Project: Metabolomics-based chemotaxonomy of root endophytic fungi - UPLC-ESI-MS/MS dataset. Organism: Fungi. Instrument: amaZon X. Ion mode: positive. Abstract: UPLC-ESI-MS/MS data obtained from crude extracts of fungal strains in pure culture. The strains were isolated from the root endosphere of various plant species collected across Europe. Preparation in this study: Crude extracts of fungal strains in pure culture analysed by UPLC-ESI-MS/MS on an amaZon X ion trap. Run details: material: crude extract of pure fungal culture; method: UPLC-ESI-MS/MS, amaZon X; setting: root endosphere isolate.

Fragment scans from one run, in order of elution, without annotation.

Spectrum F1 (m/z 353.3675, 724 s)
(226.866,79);(269.022,67);(283.834,100);(296.335,89);(307.835,63);(310.241,42);(317.053,30);(323.990,38);(332.898,73);(333.955,9);(334.838,33);(335.043,50);(336.237,80)

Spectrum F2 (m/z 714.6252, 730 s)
(309.903,4);(433.165,25);(434.186,5);(435.134,4);(623.338,8);(639.917,4);(640.380,88);(641.394,18);(655.422,6);(666.403,4);(668.406,7);(669.458,5);(693.746,9);(694.467,13);(695.428,13);(695.850,6);(696.437,100);(697.413,24)

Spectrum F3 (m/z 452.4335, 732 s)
(172.169,5);(184.143,9);(310.242,8);(311.343,5);(312.227,100);(313.265,34);(314.277,5);(329.146,5);(336.924,5);(339.205,6);(380.140,9);(393.118,7);(416.145,7);(422.184,7);(433.149,10);(434.135,15);(435.209,62);(436.182,8)

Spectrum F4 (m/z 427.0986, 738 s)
(226.995,7);(239.126,4);(267.037,10);(283.057,12);(285.050,100);(285.995,7);(300.996,4);(303.026,17);(321.054,7);(325.079,9);(339.068,10);(379.178,5);(381.127,9);(391.128,19);(407.112,12);(408.118,6);(409.096,57);(410.208,11)

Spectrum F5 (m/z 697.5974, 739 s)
(324.234,100);(325.264,25);(463.055,13);(465.129,21);(593.297,28);(595.268,19);(597.379,12);(637.443,22);(659.402,22);(677.533,29);(677.966,18);(678.481,87);(679.166,19);(679.422,41);(679.644,13);(680.426,21);(681.354,12);(694.973,12)

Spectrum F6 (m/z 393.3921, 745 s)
(145.054,16);(173.042,33);(194.995,25);(211.025,36);(217.022,16);(225.056,18);(249.060,18);(251.033,31);(267.050,69);(268.000,75);(269.077,82);(291.024,31);(309.090,56);(323.099,49);(335.117,60);(337.018,23);(375.163,100);(376.166,29)

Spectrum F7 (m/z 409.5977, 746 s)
(264.968,6);(266.010,4);(266.994,5);(283.054,5);(284.062,11);(285.126,5);(291.929,4);(365.029,3);(381.097,100);(382.126,31);(391.125,15);(392.228,3);(393.113,4)

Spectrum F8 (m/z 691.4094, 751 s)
(335.937,6);(349.984,11);(351.072,4);(419.040,5);(444.249,5);(549.399,100);(550.445,43);(563.252,8);(571.421,5);(573.407,5);(577.261,7);(601.208,6);(642.527,5);(671.458,28);(672.471,13);(673.442,16);(674.462,6);(680.882,7)

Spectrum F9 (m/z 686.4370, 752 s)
(282.177,4);(343.076,6);(363.036,7);(397.053,3);(405.077,5);(428.913,4);(459.103,18);(515.202,4);(625.534,3);(648.619,8);(649.638,4);(666.676,100);(667.676,50);(668.527,14);(668.711,5);(669.408,39);(670.420,4);(683.495,3)

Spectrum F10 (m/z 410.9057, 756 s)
(125.121,5);(173.042,8);(175.039,11);(191.054,23);(201.047,3);(213.010,7);(215.032,12);(227.031,4);(231.008,4);(265.042,8);(267.052,11);(269.077,5);(285.044,3);(321.185,6);(323.090,5);(391.129,6);(393.152,100);(394.130,28)

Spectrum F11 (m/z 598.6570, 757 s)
(215.948,5);(283.141,5);(308.983,5);(371.037,20);(372.037,5);(431.058,7);(442.128,5);(458.194,26);(458.371,7);(459.245,11);(482.968,4);(578.088,5);(578.356,10);(579.271,8);(580.674,6);(581.342,100);(581.976,5);(582.385,16)

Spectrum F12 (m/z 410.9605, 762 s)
(144.994,4);(171.032,6);(173.020,9);(174.978,6);(191.038,19);(213.024,9);(215.006,11);(241.035,5);(265.000,5);(267.030,7);(287.012,6);(309.067,7);(323.065,6);(337.151,6);(369.092,11);(391.094,9);(393.110,100);(394.145,17)
